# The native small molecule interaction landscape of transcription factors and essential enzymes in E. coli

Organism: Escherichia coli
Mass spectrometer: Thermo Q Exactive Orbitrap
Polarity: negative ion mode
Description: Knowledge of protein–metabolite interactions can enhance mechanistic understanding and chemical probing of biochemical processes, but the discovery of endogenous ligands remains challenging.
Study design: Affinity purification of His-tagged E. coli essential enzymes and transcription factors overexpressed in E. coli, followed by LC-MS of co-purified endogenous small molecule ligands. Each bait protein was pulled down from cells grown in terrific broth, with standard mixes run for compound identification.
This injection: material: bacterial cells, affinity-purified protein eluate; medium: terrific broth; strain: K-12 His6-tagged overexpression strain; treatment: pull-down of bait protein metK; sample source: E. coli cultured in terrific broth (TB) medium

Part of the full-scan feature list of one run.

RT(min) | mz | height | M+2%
0.10 | 194.833 | 1.1e4 | -
0.12 | 182.930 | 1.2e4 | -
0.15 | 310.878 | 1.1e4 | -
0.17 | 427.834 | 1.0e4 | -
0.17 | 322.833 | 9.1e3 | -
0.21 | 171.977 | 9.9e3 | -
0.21 | 241.071 | 9.6e3 | -
0.21 | 164.034 | 8.9e3 | -
0.23 | 175.075 | 9.7e3 | -
0.27 | 203.055 | 1.0e4 | -
0.30 | 170.045 | 1.3e4 | -
0.30 | 282.948 | 1.3e4 | -
0.30 | 1481.955 | 1.2e4 | -
0.30 | 239.165 | 1.1e4 | -
0.30 | 298.247 | 1.0e4 | -
0.30 | 155.001 | 9.3e3 | -
0.34 | 130.094 | 9.2e3 | -
0.36 | 265.144 | 1.1e4 | -
0.36 | 107.049 | 1.1e4 | -
0.38 | 197.902 | 2.9e4 | -
0.38 | 142.899 | 1.1e4 | -
0.40 | 493.806 | 9.9e3 | -
0.45 | 290.893 | 1.4e4 | -
0.45 | 121.031 | 9.3e3 | -
0.47 | 426.774 | 1.3e4 | -
0.47 | 135.080 | 1.1e4 | -
0.47 | 119.052 | 9.4e3 | -
0.49 | 352.857 | 1.7e4 | -
0.49 | 274.887 | 1.5e4 | -
0.49 | 270.904 | 1.5e4 | -
0.49 | 149.096 | 1.3e4 | -
0.49 | 197.909 | 1.2e4 | -
0.49 | 129.036 | 1.1e4 | -
0.49 | 177.902 | 1.0e4 | -
0.51 | 368.871 | 1.5e4 | -
0.51 | 192.853 | 1.4e4 | -
0.51 | 171.977 | 1.2e4 | -
0.51 | 146.965 | 1.1e4 | -
0.53 | 267.160 | 1.2e4 | -
0.53 | 200.136 | 9.0e3 | -
0.55 | 144.029 | 1.0e4 | -
0.55 | 236.173 | 9.8e3 | -
0.57 | 243.900 | 1.0e4 | -
0.57 | 180.066 | 9.1e3 | -
0.60 | 161.912 | 5.2e4 | -
0.60 | 178.843 | 2.1e4 | -
0.60 | 116.894 | 1.6e4 | -
0.60 | 194.832 | 1.3e4 | -
0.62 | 196.082 | 1.1e4 | -
0.62 | 245.190 | 1.0e4 | -
0.64 | 186.157 | 1.4e4 | -
0.64 | 1281.972 | 1.3e4 | -
0.64 | 237.149 | 1.0e4 | -
0.64 | 243.870 | 8.8e3 | -
0.66 | 180.841 | 1.9e4 | -
0.66 | 207.102 | 1.5e4 | -
0.66 | 157.068 | 1.2e4 | -
0.68 | 120.080 | 1.1e4 | -
0.68 | 231.175 | 1.1e4 | -
0.68 | 285.171 | 1.0e4 | -
0.70 | 217.853 | 1.7e4 | -
0.70 | 161.023 | 9.5e3 | -
0.72 | 216.033 | 1.1e4 | -
0.75 | 138.909 | 1.5e4 | -
0.75 | 168.019 | 1.1e4 | -
0.77 | 197.987 | 1.5e4 | -
0.77 | 205.086 | 1.4e4 | -
0.77 | 145.040 | 1.2e4 | -
0.77 | 1481.956 | 1.1e4 | -
0.77 | 214.859 | 1.1e4 | -
0.77 | 123.027 | 1.1e4 | -
0.77 | 267.160 | 1.0e4 | -
0.77 | 109.039 | 9.2e3 | -
0.79 | 107.049 | 1.4e4 | -
0.79 | 277.144 | 1.2e4 | -
0.79 | 311.295 | 9.3e3 | -
0.81 | 130.094 | 1.0e4 | -
0.83 | 216.853 | 8.0e4 | -
0.83 | 241.976 | 5.7e4 | -
0.83 | 121.069 | 1.3e4 | -
0.83 | 134.972 | 1.2e4 | -
0.90 | 208.934 | 7.2e4 | -
0.94 | 217.035 | 1.3e5 | -
0.94 | 114.018 | 1.3e5 | -
0.94 | 265.093 | 1.3e5 | -
0.94 | 158.992 | 1.3e5 | -
0.94 | 227.055 | 1.2e5 | -
0.94 | 120.995 | 1.2e5 | -
0.94 | 242.066 | 1.2e5 | -
0.94 | 249.061 | 1.1e5 | -
0.94 | 193.815 | 1.1e5 | -
0.94 | 263.077 | 1.1e5 | -
0.94 | 171.830 | 1.1e5 | -
0.94 | 210.040 | 1.1e5 | -
0.94 | 307.140 | 1.1e5 | -
0.94 | 423.163 | 1.1e5 | -
0.94 | 295.103 | 1.0e5 | -
0.94 | 213.040 | 1.0e5 | -
0.94 | 161.008 | 1.0e5 | -
0.94 | 229.035 | 1.0e5 | -
0.94 | 275.078 | 1.0e5 | -
0.94 | 261.061 | 9.5e4 | -
0.94 | 105.018 | 9.3e4 | -
0.94 | 151.006 | 9.1e4 | -
0.94 | 140.034 | 8.8e4 | -
0.94 | 158.045 | 8.7e4 | -
0.94 | 138.055 | 8.3e4 | -
0.94 | 209.066 | 7.8e4 | -
0.94 | 273.061 | 7.1e4 | -
0.94 | 277.086 | 6.9e4 | -
0.94 | 225.040 | 6.8e4 | -
0.94 | 124.990 | 6.8e4 | -
0.94 | 181.050 | 4.6e4 | -
0.96 | 155.034 | 1.3e5 | -
0.96 | 157.013 | 1.3e5 | -
0.96 | 355.161 | 1.3e5 | -
0.96 | 325.150 | 1.2e5 | -
0.96 | 228.087 | 1.2e5 | -
0.96 | 181.013 | 1.2e5 | -
0.96 | 182.008 | 1.2e5 | -
0.96 | 124.039 | 1.2e5 | -
0.96 | 273.098 | 1.2e5 | -
0.96 | 128.034 | 1.2e5 | -
0.96 | 479.190 | 1.2e5 | -
0.96 | 277.093 | 1.1e5 | -
0.96 | 112.014 | 1.1e5 | -
0.96 | 257.066 | 1.1e5 | -
0.96 | 154.997 | 1.1e5 | -
0.96 | 138.859 | 1.1e5 | -
0.96 | 188.030 | 1.1e5 | -
0.96 | 269.078 | 1.1e5 | -
0.96 | 210.076 | 1.1e5 | -
0.96 | 209.045 | 1.1e5 | -
0.96 | 226.801 | 1.1e5 | -
0.96 | 154.013 | 1.1e5 | -
0.96 | 164.835 | 1.1e5 | -
0.96 | 241.071 | 1.0e5 | -
0.96 | 139.002 | 1.0e5 | -
0.96 | 160.035 | 1.0e5 | -
0.96 | 289.093 | 9.9e4 | -
0.96 | 169.013 | 9.8e4 | -
0.96 | 183.029 | 9.7e4 | -
0.96 | 226.986 | 9.6e4 | -
0.96 | 263.113 | 9.5e4 | -
0.96 | 199.024 | 9.4e4 | -
0.96 | 367.161 | 9.1e4 | -
0.96 | 303.108 | 8.9e4 | -
0.96 | 295.818 | 8.8e4 | -
0.96 | 140.070 | 8.7e4 | -
0.96 | 202.071 | 8.6e4 | -
0.96 | 137.939 | 8.6e4 | -
0.96 | 154.050 | 8.5e4 | -
0.96 | 255.087 | 8.4e4 | -
0.96 | 241.997 | 8.4e4 | -
0.96 | 291.108 | 8.3e4 | -
0.96 | 397.171 | 8.2e4 | -
0.96 | 280.974 | 7.6e4 | -
0.96 | 188.092 | 7.5e4 | -
0.96 | 226.071 | 7.4e4 | -
0.96 | 357.095 | 7.3e4 | -
0.96 | 383.156 | 7.3e4 | -
0.96 | 247.118 | 7.3e4 | -
0.96 | 226.108 | 7.2e4 | -
0.96 | 271.082 | 7.0e4 | -
0.96 | 327.085 | 6.9e4 | -
0.96 | 172.060 | 6.7e4 | -
0.96 | 301.093 | 6.6e4 | -
0.96 | 241.029 | 6.4e4 | -
0.96 | 211.061 | 6.2e4 | -
0.96 | 180.029 | 6.2e4 | -
0.96 | 204.087 | 5.9e4 | -
0.96 | 316.739 | 5.8e4 | -
0.96 | 339.129 | 5.7e4 | -
0.96 | 287.077 | 5.7e4 | -
0.96 | 213.025 | 5.5e4 | -
0.96 | 130.024 | 5.5e4 | -
0.96 | 208.061 | 5.0e4 | -
0.97 | 167.034 | 1.3e5 | -
0.97 | 182.081 | 1.3e5 | -
0.97 | 213.076 | 1.2e5 | -
0.97 | 257.103 | 1.1e5 | -
0.97 | 246.073 | 1.1e5 | -
0.97 | 283.059 | 1.0e5 | -
0.97 | 166.050 | 9.9e4 | -
0.97 | 443.213 | 9.4e4 | -
0.97 | 361.150 | 8.7e4 | -
0.97 | 183.065 | 8.7e4 | -
0.97 | 305.124 | 8.7e4 | -
0.97 | 182.045 | 8.5e4 | -
0.97 | 170.118 | 8.5e4 | -
0.97 | 215.128 | 8.4e4 | -
0.97 | 196.097 | 8.3e4 | -
0.97 | 317.124 | 8.3e4 | -
0.97 | 287.113 | 7.9e4 | -
0.97 | 225.076 | 7.9e4 | -
0.97 | 315.145 | 7.6e4 | -
0.97 | 338.156 | 7.6e4 | -
0.97 | 285.098 | 6.0e4 | -
0.97 | 387.187 | 5.9e4 | -
0.97 | 193.099 | 5.9e4 | -
1.00 | 154.086 | 1.2e5 | -
1.00 | 159.102 | 1.1e5 | -
1.00 | 261.134 | 1.1e5 | -
1.00 | 201.112 | 9.8e4 | -
1.00 | 291.145 | 8.4e4 | -
1.00 | 197.081 | 8.2e4 | -
1.00 | 333.155 | 7.6e4 | -
1.00 | 257.139 | 7.5e4 | -
1.00 | 130.086 | 7.1e4 | -
1.00 | 180.066 | 6.4e4 | -
1.02 | 165.055 | 1.3e5 | -
1.02 | 317.160 | 1.2e5 | -
1.02 | 253.082 | 1.2e5 | -
1.02 | 248.973 | 1.1e5 | -
1.02 | 160.896 | 1.1e5 | -
1.02 | 221.800 | 9.7e4 | -
1.02 | 229.107 | 8.2e4 | -
1.02 | 347.171 | 6.9e4 | -
1.02 | 241.144 | 6.3e4 | -
1.04 | 198.936 | 1.3e5 | -
1.04 | 288.887 | 1.2e5 | -
1.04 | 273.134 | 1.2e5 | -
1.04 | 147.065 | 8.8e4 | -
1.04 | 194.045 | 8.2e4 | -
1.04 | 195.065 | 7.9e4 | -
1.07 | 145.086 | 1.3e5 | -
1.07 | 227.165 | 1.2e5 | -
1.09 | 776.717 | 1.2e5 | -
1.09 | 124.982 | 1.1e5 | -
1.11 | 295.946 | 1.3e5 | -
1.11 | 119.052 | 1.3e5 | -
1.13 | 710.746 | 1.1e5 | -
1.15 | 1104.635 | 1.1e5 | -
1.17 | 253.927 | 1.3e5 | -
1.17 | 621.814 | 1.2e5 | -
1.19 | 233.102 | 6.9e4 | -
1.21 | 246.897 | 1.2e5 | -
1.21 | 330.880 | 1.2e5 | -
1.21 | 336.891 | 1.2e5 | -
1.21 | 340.909 | 7.9e4 | -
1.23 | 399.883 | 1.1e5 | -
1.23 | 238.928 | 5.3e4 | -
1.25 | 542.808 | 8.8e4 | -
1.25 | 296.908 | 6.9e4 | -
1.25 | 331.893 | 5.8e4 | -
1.27 | 167.052 | 1.0e5 | -
1.27 | 199.954 | 8.0e4 | -
1.27 | 226.931 | 7.4e4 | -
1.29 | 122.023 | 8.6e4 | -
1.31 | 162.904 | 4.2e4 | -
1.33 | 125.899 | 1.2e5 | -
1.33 | 137.891 | 6.3e4 | -
1.33 | 395.849 | 6.1e4 | -
1.33 | 456.803 | 5.4e4 | -
1.33 | 207.952 | 3.4e4 | -
1.35 | 284.867 | 9.6e4 | -
1.35 | 350.838 | 5.3e4 | -
1.37 | 273.134 | 3.5e4 | -
1.39 | 147.065 | 7.3e4 | -
1.39 | 147.019 | 7.3e4 | -
1.39 | 186.971 | 3.4e4 | -
1.41 | 171.019 | 3.0e4 | -
1.45 | 324.859 | 3.3e4 | -
1.45 | 218.895 | 2.7e4 | -
1.45 | 158.933 | 2.2e4 | -
1.47 | 244.874 | 1.0e5 | -
1.47 | 217.071 | 5.3e4 | -
1.47 | 219.087 | 4.6e4 | -
1.47 | 158.892 | 2.8e4 | -
1.49 | 235.118 | 2.4e4 | -
1.51 | 214.108 | 1.3e5 | -
1.51 | 203.055 | 4.1e4 | -
1.51 | 247.082 | 3.0e4 | -
1.51 | 169.848 | 3.0e4 | -
1.51 | 189.039 | 2.7e4 | -
1.51 | 229.071 | 2.6e4 | -
1.51 | 229.144 | 2.3e4 | -
1.53 | 178.902 | 1.2e5 | -
1.53 | 125.899 | 1.2e5 | -
1.53 | 277.129 | 9.4e4 | -
1.53 | 198.040 | 5.6e4 | -
1.53 | 245.102 | 5.4e4 | -
1.53 | 200.055 | 4.9e4 | -
1.53 | 289.129 | 4.9e4 | -
1.53 | 259.118 | 4.8e4 | -
1.53 | 184.060 | 4.3e4 | -
1.53 | 212.834 | 3.6e4 | -
1.53 | 214.832 | 3.4e4 | -
1.53 | 273.098 | 3.1e4 | -
1.53 | 171.029 | 2.3e4 | -
1.53 | 215.055 | 2.2e4 | -
1.55 | 112.039 | 4.8e4 | -
1.55 | 261.134 | 3.2e4 | -
1.55 | 113.034 | 3.1e4 | -
1.55 | 275.113 | 2.5e4 | -
1.55 | 228.124 | 2.3e4 | -
1.57 | 257.102 | 4.1e4 | -
1.57 | 114.935 | 2.5e4 | -
1.64 | 170.081 | 1.2e5 | -
1.64 | 152.034 | 4.6e4 | -
1.64 | 126.091 | 4.5e4 | -
1.64 | 168.029 | 3.1e4 | -
1.66 | 331.283 | 2.5e4 | -
1.68 | 109.028 | 1.8e4 | -
1.68 | 168.019 | 1.7e4 | -
1.70 | 165.091 | 1.9e4 | -
1.72 | 269.139 | 2.1e4 | -
1.72 | 123.080 | 1.5e4 | -
1.74 | 299.149 | 2.1e4 | -
1.74 | 195.138 | 1.9e4 | -
1.74 | 152.070 | 1.6e4 | -
1.76 | 125.899 | 3.3e4 | -
1.76 | 200.173 | 2.3e4 | -
1.76 | 429.846 | 2.2e4 | -
1.78 | 161.035 | 1.9e4 | -
1.78 | 998.678 | 1.8e4 | -
1.80 | 250.144 | 1.7e4 | -
1.80 | 246.897 | 1.7e4 | -
1.80 | 156.954 | 1.6e4 | -
1.83 | 156.920 | 6.1e4 | -
1.83 | 174.949 | 1.8e4 | -
1.83 | 239.059 | 1.6e4 | -
1.85 | 346.852 | 2.3e4 | -
1.85 | 207.102 | 1.6e4 | -
1.87 | 109.039 | 1.6e4 | -
1.89 | 306.859 | 2.6e4 | -
1.91 | 162.076 | 2.5e4 | -
1.93 | 285.134 | 1.3e4 | -
1.95 | 638.770 | 1.7e4 | -
1.95 | 426.839 | 1.2e4 | -
2.00 | 240.887 | 3.5e4 | -
2.00 | 190.980 | 2.0e4 | -
2.00 | 620.783 | 1.6e4 | -
2.02 | 640.780 | 1.9e4 | -
2.02 | 693.761 | 1.9e4 | -
2.02 | 209.081 | 1.5e4 | -
2.02 | 245.103 | 1.5e4 | -
2.02 | 283.155 | 1.4e4 | -
2.02 | 223.097 | 1.3e4 | -
2.06 | 408.854 | 2.2e4 | -
2.06 | 726.747 | 1.8e4 | -
2.06 | 169.015 | 1.4e4 | -
2.10 | 673.765 | 2.1e4 | -
2.10 | 293.175 | 1.5e4 | -
2.10 | 946.662 | 1.4e4 | -
2.10 | 159.083 | 1.3e4 | -
2.12 | 522.805 | 2.6e4 | -
2.12 | 141.029 | 1.7e4 | -
2.12 | 160.948 | 1.6e4 | -
2.12 | 215.009 | 1.5e4 | -
2.15 | 244.905 | 8.2e4 | -
2.15 | 178.933 | 5.8e4 | -
2.15 | 204.912 | 5.6e4 | -
2.15 | 562.798 | 2.3e4 | -
2.15 | 734.734 | 2.0e4 | -
2.15 | 284.898 | 1.7e4 | -
2.15 | 149.080 | 1.2e4 | -
2.15 | 131.045 | 1.0e4 | -
2.17 | 840.698 | 1.9e4 | -
2.17 | 121.069 | 1.2e4 | -
2.17 | 585.788 | 1.2e4 | -
2.19 | 116.958 | 3.3e4 | -
2.19 | 138.940 | 2.7e4 | -
2.19 | 628.770 | 2.6e4 | -
2.19 | 191.070 | 1.3e4 | -
2.21 | 416.842 | 4.7e4 | -
2.21 | 188.100 | 1.2e4 | -
2.21 | 186.157 | 1.2e4 | -
2.23 | 350.870 | 4.5e4 | -
2.23 | 214.908 | 3.1e4 | -
2.23 | 182.930 | 2.0e4 | -
2.23 | 193.107 | 1.1e4 | -
2.25 | 310.877 | 4.6e4 | -
2.25 | 456.834 | 2.9e4 | -
2.25 | 242.883 | 1.7e4 | -
2.25 | 200.941 | 1.6e4 | -
2.25 | 242.212 | 1.3e4 | -
2.25 | 158.933 | 9.4e3 | -
2.27 | 216.903 | 1.6e4 | -
2.27 | 236.173 | 1.2e4 | -
2.27 | 283.118 | 1.2e4 | -
2.27 | 127.002 | 1.2e4 | -
2.30 | 169.015 | 1.2e4 | -
2.32 | 215.905 | 3.7e4 | -
2.34 | 386.845 | 2.0e4 | -
2.36 | 341.288 | 1.8e4 | -
2.36 | 281.160 | 1.5e4 | -
2.36 | 402.006 | 1.5e4 | -
2.36 | 297.959 | 1.3e4 | -
2.36 | 297.134 | 1.1e4 | -
2.38 | 200.894 | 2.0e4 | -
2.40 | 193.923 | 1.6e4 | -
2.40 | 149.933 | 1.6e4 | -
2.40 | 151.987 | 1.6e4 | -
2.40 | 356.000 | 1.2e4 | -
2.40 | 158.992 | 1.2e4 | -
2.42 | 282.875 | 1.1e4 | -
2.42 | 493.806 | 1.1e4 | -
2.42 | 309.170 | 1.0e4 | -
2.45 | 452.816 | 1.7e4 | -
